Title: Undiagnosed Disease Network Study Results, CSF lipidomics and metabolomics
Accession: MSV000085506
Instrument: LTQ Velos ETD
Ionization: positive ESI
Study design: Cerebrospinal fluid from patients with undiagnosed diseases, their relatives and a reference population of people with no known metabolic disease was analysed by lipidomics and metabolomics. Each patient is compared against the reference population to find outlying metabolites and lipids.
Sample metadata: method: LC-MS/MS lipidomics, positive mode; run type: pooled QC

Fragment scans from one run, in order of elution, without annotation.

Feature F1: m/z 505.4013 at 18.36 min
mz,intensity
335.1846,2
341.3425,2
357.1585,2
362.2976,5
373.3674,2
384.8787,4
391.3418,2
403.2419,2
405.2428,6
407.2386,4
415.2816,3
417.3506,3
421.1730,2
422.9914,2
431.2196,6
445.1681,12
446.2722,10
447.2156,8
461.3089,5
462.2042,3
467.2551,3
469.3419,4
475.9206,3
487.3400,30
488.3513,17
496.8528,38
497.4532,16
505.3975,100

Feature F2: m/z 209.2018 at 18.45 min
mz,intensity
135.1303,3
139.1313,11
149.0938,37
153.1790,6
163.1816,6
166.2045,4
167.0823,22
168.0651,3
182.2054,41
191.1291,64
192.1928,15
209.2049,100

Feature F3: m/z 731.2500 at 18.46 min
mz,intensity
184.0742,100
185.0778,14
237.0805,77
238.0812,27
311.0996,4

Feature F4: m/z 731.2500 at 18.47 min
mz,intensity
184.0722,14
237.0755,8
238.0675,4
681.3894,13
682.2222,100

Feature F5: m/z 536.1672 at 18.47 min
mz,intensity
147.0665,15
149.0457,46
167.0563,5
221.0855,14
223.0648,10
281.0526,100
299.0632,60
326.9675,14
341.0196,15
344.9782,17
359.0306,9
415.0390,42

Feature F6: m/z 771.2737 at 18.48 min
mz,intensity
90.9075,6
145.0365,5
145.9442,5
162.9564,100
173.8852,6
184.0743,89
236.2385,7
308.3746,6
329.3021,6
387.0834,5
410.3545,5
471.6610,5
475.8768,5
495.9394,5
549.4886,13
584.2081,5
656.7271,6
711.4331,38
712.4426,16
724.8021,5

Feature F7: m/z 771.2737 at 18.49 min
mz,intensity
711.5183,100
712.4947,58

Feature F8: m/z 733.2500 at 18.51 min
mz,intensity
184.0647,99
185.0369,4
237.0540,4
683.1711,14
684.1443,100

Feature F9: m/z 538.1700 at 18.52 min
mz,intensity
147.0661,24
149.0455,76
150.0442,8
151.0422,20
167.0559,7
221.0853,17
223.0668,12
225.0598,7
281.0523,91
282.0528,44
283.0495,100
299.0626,53
300.0634,27
301.0604,66
326.9661,7
327.9656,5
328.9643,15
341.0191,10
342.0201,7
343.0167,23
344.9772,8
345.9784,6
346.9755,22
359.0309,6
361.0278,13
415.0382,12
416.0391,13
417.0363,88

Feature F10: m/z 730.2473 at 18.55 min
mz,intensity
184.0285,13
237.0757,10
681.1844,100

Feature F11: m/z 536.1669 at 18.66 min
mz,intensity
147.0663,15
149.0455,42
167.0563,4
221.0852,13
223.0648,9
281.0524,100
299.0630,63
326.9670,12
341.0191,17
344.9778,15
359.0302,10
415.0387,46

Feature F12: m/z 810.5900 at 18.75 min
mz,intensity
184.0127,100
184.9912,26
186.0125,10
793.5085,10

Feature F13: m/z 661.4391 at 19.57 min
mz,intensity
493.2520,24
549.3149,83
605.3778,100
661.4398,47

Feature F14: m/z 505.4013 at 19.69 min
mz,intensity
271.1267,4
305.2976,6
311.3235,4
318.9393,4
329.2749,4
364.4508,13
384.4733,4
393.0889,5
407.1367,5
417.3201,6
420.1419,4
421.0417,8
423.1455,4
443.2217,5
444.1344,4
445.3133,20
447.3635,15
459.8685,5
461.0410,9
463.3624,5
469.3476,9
473.5052,8
477.4466,4
487.3214,47
488.4003,35
496.9281,55
497.5478,18
505.3968,100

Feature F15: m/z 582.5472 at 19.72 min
mz,intensity
255.2008,79
283.2264,87
300.2512,4
328.2971,4
582.5392,100

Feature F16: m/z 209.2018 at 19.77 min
mz,intensity
121.1569,6
123.1118,4
149.0521,64
152.1763,26
163.1066,7
166.2116,5
167.1078,46
168.0680,5
181.1281,6
182.2265,55
191.1101,100

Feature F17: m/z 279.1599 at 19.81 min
mz,intensity
149.0240,100
279.1578,9

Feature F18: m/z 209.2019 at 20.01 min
mz,intensity
100.1330,18
139.1341,35
149.0277,63
151.1302,16
152.2014,42
163.2039,9
166.2036,8
167.1053,41
168.0345,6
177.2189,4
182.1895,62
191.0746,100
192.2073,18

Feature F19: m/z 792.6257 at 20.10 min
mz,intensity
183.9800,19
262.2149,6
478.3619,18
504.4671,5
612.6727,11
630.6295,4
651.6182,34
663.9420,11
664.7922,4
733.6045,43
734.5882,33
737.7507,5
753.5898,6
756.6378,6
763.1353,14
774.6150,100
784.1693,4

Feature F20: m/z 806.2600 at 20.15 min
mz,intensity
237.0804,100
238.0809,25
239.0770,27
311.0994,5

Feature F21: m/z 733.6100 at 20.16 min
mz,intensity
184.0887,100
185.0593,22
186.1225,7
715.6529,11

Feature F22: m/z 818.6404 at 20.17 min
mz,intensity
478.4151,4
676.6542,4
759.7708,11
760.6201,100
782.7441,4

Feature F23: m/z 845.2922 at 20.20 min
mz,intensity
478.3911,74
479.5191,13
504.4421,91
505.4898,39
506.5243,10
523.5236,7
546.4279,6
562.3868,15
577.4621,8
578.5051,6
587.4278,12
588.4028,29
589.4579,13
704.6795,8
760.6366,72
774.6291,100
782.6885,18
783.6618,8
784.5900,93
785.5620,61
786.6343,12
798.6510,19
799.6353,28
808.7438,9
812.9385,7
815.3341,33
827.7663,10
836.4551,14

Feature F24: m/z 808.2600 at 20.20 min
mz,intensity
146.9825,5
237.0803,100
238.0807,46
239.0769,71
240.0783,14
241.0744,4
264.2696,8
265.2732,5
311.0998,4
313.0945,5

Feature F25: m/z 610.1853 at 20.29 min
mz,intensity
147.0663,4
149.0455,14
221.0853,32
239.0960,9
267.0001,11
281.0525,21
285.0110,20
299.0630,12
355.0714,100
400.9861,16
415.0386,11
418.9970,4

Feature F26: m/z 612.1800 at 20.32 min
mz,intensity
147.0662,6
149.0454,19
151.0423,4
221.0851,36
222.0857,9
223.0815,15
239.0959,9
267.0000,9
268.0001,5
268.9967,9
281.0521,18
282.0529,7
283.0497,17
285.0106,19
286.0111,9
287.0078,15
299.0629,10
300.0626,4
301.0604,9
355.0711,62
356.0719,35
357.0689,100
400.9842,5
401.9855,6
402.9839,19
417.0364,14
420.9955,5
491.0540,4

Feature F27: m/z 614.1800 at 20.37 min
mz,intensity
149.0454,23
151.0426,11
221.0854,32
222.0861,15
223.0817,31
239.0958,8
241.0923,8
267.0003,7
268.9976,17
281.0530,10
282.0535,10
283.0496,24
284.0494,11
285.0109,11
286.0110,11
287.0078,28
288.0096,8
289.0048,8
299.0609,8
301.0607,15
355.0724,20
356.0719,29
357.0692,100
358.0695,48
359.0664,58
402.9837,15
403.9829,9
404.9818,20

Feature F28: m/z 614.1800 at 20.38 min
mz,intensity
283.0683,6
355.0891,21
356.1228,31
357.0393,100
358.0563,48
359.1379,68
373.1256,6
375.2009,4
581.1434,14
597.1896,22

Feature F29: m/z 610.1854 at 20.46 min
mz,intensity
147.0663,6
149.0453,16
221.0850,35
239.0958,10
266.9998,16
281.0521,23
285.0106,28
299.0625,14
355.0710,100
400.9859,19
415.0380,10
418.9962,4

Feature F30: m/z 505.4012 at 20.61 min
mz,intensity
235.1997,3
267.3334,2
332.2912,3
343.1826,3
355.3325,3
364.3297,8
398.2501,2
412.7953,2
417.0811,4
421.2592,5
425.3899,4
429.0706,2
443.4355,2
445.1861,7
446.3033,3
447.3715,18
449.5214,6
454.4172,2
459.3876,4
461.1425,3
469.4390,2
473.4360,2
487.3776,26
488.3006,20
496.1866,5
496.9148,36
497.6622,12
505.4061,100
